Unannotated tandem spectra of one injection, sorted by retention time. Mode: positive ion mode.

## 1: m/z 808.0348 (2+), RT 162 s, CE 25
1) peak(86.0968, 9)
2) peak(104.1072, 100)
3) peak(105.1105, 6)
4) peak(146.9814, 6)
5) peak(184.0730, 46)
6) peak(341.3036, 3)
7) peak(487.2785, 84)
8) peak(488.2824, 28)
9) peak(489.2851, 3)
10) peak(546.3520, 95)
11) peak(547.3552, 39)
12) peak(548.3555, 4)
13) peak(1069.6971, 4)
14) peak(1070.7186, 5)

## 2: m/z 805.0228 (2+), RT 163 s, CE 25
1) peak(86.0967, 5)
2) peak(104.1071, 100)
3) peak(184.0725, 5)
4) peak(506.3598, 6)
5) peak(513.8044, 4)
6) peak(543.3436, 16)
7) peak(543.8436, 7)
8) peak(805.0256, 11)
9) peak(982.5822, 6)
10) peak(1505.9340, 4)

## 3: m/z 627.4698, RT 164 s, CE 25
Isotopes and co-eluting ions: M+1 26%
1) peak(104.1071, 100)

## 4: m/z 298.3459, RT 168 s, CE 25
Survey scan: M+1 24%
1) peak(226.9993, 1)
2) peak(298.3460, 100)

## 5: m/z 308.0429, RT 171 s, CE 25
1) peak(170.0988, 8)
2) peak(202.0715, 7)
3) peak(204.0869, 50)
4) peak(242.9804, 5)
5) peak(255.9874, 4)
6) peak(267.0173, 5)
7) peak(284.0181, 12)
8) peak(284.9902, 4)
9) peak(285.0268, 100)
10) peak(308.0428, 25)

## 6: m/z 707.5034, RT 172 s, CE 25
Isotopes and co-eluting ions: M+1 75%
1) peak(75.7234, 4)
2) peak(184.0728, 29)
3) peak(185.5199, 4)
4) peak(324.4200, 5)
5) peak(673.3663, 5)
6) peak(707.5040, 100)

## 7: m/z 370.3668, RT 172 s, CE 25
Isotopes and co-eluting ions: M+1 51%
1) peak(85.0287, 5)
2) peak(311.2934, 100)
3) peak(370.3659, 60)

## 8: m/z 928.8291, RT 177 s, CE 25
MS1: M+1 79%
1) peak(77.9846, 30)
2) peak(81.0700, 28)
3) peak(112.0486, 24)
4) peak(179.9759, 26)
5) peak(184.0727, 100)
6) peak(196.7884, 25)
7) peak(293.2104, 51)
8) peak(301.2293, 26)
9) peak(601.5170, 79)
10) peak(629.5516, 66)
11) peak(745.5156, 38)
12) peak(869.5073, 43)

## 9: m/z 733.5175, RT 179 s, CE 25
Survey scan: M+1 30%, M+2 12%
1) peak(184.0728, 9)
2) peak(226.7725, 6)
3) peak(301.2356, 3)
4) peak(464.7367, 2)
5) peak(733.5174, 100)

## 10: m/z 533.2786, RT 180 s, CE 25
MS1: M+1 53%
1) peak(533.0867, 1)
2) peak(533.2783, 100)
3) peak(533.4280, 1)
4) peak(533.4672, 1)

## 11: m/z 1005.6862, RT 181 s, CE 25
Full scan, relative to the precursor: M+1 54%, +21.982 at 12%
1) peak(104.1071, 42)
2) peak(184.0729, 47)
3) peak(506.3590, 12)
4) peak(524.3698, 100)

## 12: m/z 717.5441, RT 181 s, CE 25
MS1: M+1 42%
1) peak(379.2625, 2)
2) peak(405.2758, 1)
3) peak(435.2914, 1)
4) peak(453.2999, 1)
5) peak(479.3165, 1)
6) peak(717.5430, 100)

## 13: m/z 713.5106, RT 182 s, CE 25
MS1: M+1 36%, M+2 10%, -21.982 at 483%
1) peak(157.0661, 1)
2) peak(301.2112, 4)
3) peak(401.2450, 1)
4) peak(413.3058, 1)
5) peak(414.3102, 1)
6) peak(435.2882, 3)
7) peak(439.3202, 1)
8) peak(440.3264, 1)
9) peak(475.2829, 1)
10) peak(678.5574, 2)
11) peak(713.5099, 100)

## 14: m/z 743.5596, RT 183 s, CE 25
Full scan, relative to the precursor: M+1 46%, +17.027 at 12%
1) peak(185.8808, 1)
2) peak(185.9023, 1)
3) peak(405.2775, 2)
4) peak(461.3044, 1)
5) peak(479.3149, 1)
6) peak(743.5593, 100)

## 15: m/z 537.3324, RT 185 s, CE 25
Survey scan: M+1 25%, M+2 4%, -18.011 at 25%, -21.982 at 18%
1) peak(407.2700, 2)
2) peak(519.3201, 2)
3) peak(537.3320, 100)

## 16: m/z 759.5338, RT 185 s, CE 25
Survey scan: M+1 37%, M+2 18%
1) peak(86.0966, 4)
2) peak(184.0730, 100)
3) peak(185.0762, 14)
4) peak(759.5369, 34)

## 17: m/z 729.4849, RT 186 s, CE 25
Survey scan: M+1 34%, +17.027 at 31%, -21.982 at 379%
1) peak(78.9340, 1)
2) peak(81.0514, 3)
3) peak(184.0725, 3)
4) peak(301.2136, 2)
5) peak(399.2610, 1)
6) peak(417.2153, 1)
7) peak(518.6643, 1)
8) peak(729.4833, 100)

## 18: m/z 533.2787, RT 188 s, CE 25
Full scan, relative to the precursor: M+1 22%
1) peak(104.1071, 1)
2) peak(301.2327, 2)
3) peak(474.2993, 1)
4) peak(533.2785, 100)

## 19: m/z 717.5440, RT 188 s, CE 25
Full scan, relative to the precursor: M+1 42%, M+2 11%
1) peak(379.2625, 2)
2) peak(405.2743, 1)
3) peak(453.3032, 1)
4) peak(479.3139, 1)
5) peak(717.5433, 100)

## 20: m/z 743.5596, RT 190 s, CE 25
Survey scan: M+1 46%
1) peak(185.8806, 1)
2) peak(185.9020, 1)
3) peak(405.2767, 2)
4) peak(461.3061, 1)
5) peak(479.3154, 1)
6) peak(743.5588, 100)

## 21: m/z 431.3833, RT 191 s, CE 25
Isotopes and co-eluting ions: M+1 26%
1) peak(81.0702, 100)
2) peak(85.9693, 54)
3) peak(93.0700, 63)
4) peak(95.0860, 95)
5) peak(107.0857, 57)
6) peak(154.1539, 56)
7) peak(159.0006, 55)
8) peak(227.1473, 72)
9) peak(228.1945, 63)
10) peak(386.3099, 59)

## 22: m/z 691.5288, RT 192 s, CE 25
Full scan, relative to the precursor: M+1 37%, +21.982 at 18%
1) peak(172.8738, 1)
2) peak(172.8929, 1)
3) peak(379.2625, 2)
4) peak(453.2991, 2)
5) peak(691.5286, 100)

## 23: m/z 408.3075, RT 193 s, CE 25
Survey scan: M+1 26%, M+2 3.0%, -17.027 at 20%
1) peak(81.0189, 69)
2) peak(94.0267, 29)
3) peak(108.0419, 6)
4) peak(136.0726, 11)
5) peak(150.0881, 12)
6) peak(164.1045, 14)
7) peak(178.1200, 12)
8) peak(192.1352, 9)
9) peak(206.1508, 16)
10) peak(221.1740, 15)
11) peak(236.1609, 14)
12) peak(248.1620, 10)
13) peak(250.1770, 100)
14) peak(266.1713, 25)

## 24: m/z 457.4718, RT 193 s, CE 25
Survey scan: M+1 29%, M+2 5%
1) peak(200.2002, 14)
2) peak(228.2317, 96)
3) peak(256.2628, 100)
4) peak(284.2939, 15)
5) peak(301.2300, 4)
6) peak(457.4710, 49)

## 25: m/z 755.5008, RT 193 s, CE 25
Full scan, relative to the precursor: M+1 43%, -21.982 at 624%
1) peak(83.9419, 3)
2) peak(102.1281, 3)
3) peak(173.8717, 1)
4) peak(184.0735, 2)
5) peak(188.8665, 1)
6) peak(188.8827, 1)
7) peak(301.2029, 1)
8) peak(301.2362, 1)
9) peak(755.4984, 100)

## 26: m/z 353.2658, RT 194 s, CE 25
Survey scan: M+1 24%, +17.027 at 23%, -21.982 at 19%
1) peak(111.0214, 3)
2) peak(167.1711, 3)
3) peak(301.2399, 4)
4) peak(307.6670, 3)
5) peak(353.2677, 100)

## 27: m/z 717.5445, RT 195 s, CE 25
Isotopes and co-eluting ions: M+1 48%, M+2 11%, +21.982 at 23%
1) peak(379.2610, 1)
2) peak(405.2766, 1)
3) peak(453.3001, 1)
4) peak(479.3149, 1)
5) peak(717.5435, 100)

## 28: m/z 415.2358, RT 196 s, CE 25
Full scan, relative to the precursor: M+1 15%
1) peak(119.0855, 100)
2) peak(295.1930, 13)
3) peak(313.2040, 84)
4) peak(331.2144, 47)
5) peak(336.2204, 9)
6) peak(354.2308, 4)
7) peak(369.2298, 17)
8) peak(387.2410, 4)
9) peak(415.2354, 20)

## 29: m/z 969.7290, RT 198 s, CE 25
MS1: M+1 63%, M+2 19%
1) peak(325.2104, 25)
2) peak(461.2639, 6)
3) peak(504.3044, 6)
4) peak(666.5099, 5)
5) peak(667.5071, 100)

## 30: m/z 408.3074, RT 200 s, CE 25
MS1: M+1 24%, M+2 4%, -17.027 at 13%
1) peak(81.0190, 79)
2) peak(94.0266, 31)
3) peak(122.0575, 8)
4) peak(136.0733, 10)
5) peak(150.0884, 15)
6) peak(164.1044, 18)
7) peak(178.1196, 17)
8) peak(192.1354, 12)
9) peak(206.1512, 18)
10) peak(221.1747, 26)
11) peak(236.1611, 19)
12) peak(248.1611, 8)
13) peak(250.1771, 100)
14) peak(266.1711, 15)

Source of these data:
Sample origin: Mus musculus
Acquired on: Thermo Q Exactive Plus Orbitrap
Treatment: 24 h fasting then N-acetylcysteine
Genotype: wild type
Material: liver
Method: positive mode, reversed phase C18
Time: 3 h NAC
Run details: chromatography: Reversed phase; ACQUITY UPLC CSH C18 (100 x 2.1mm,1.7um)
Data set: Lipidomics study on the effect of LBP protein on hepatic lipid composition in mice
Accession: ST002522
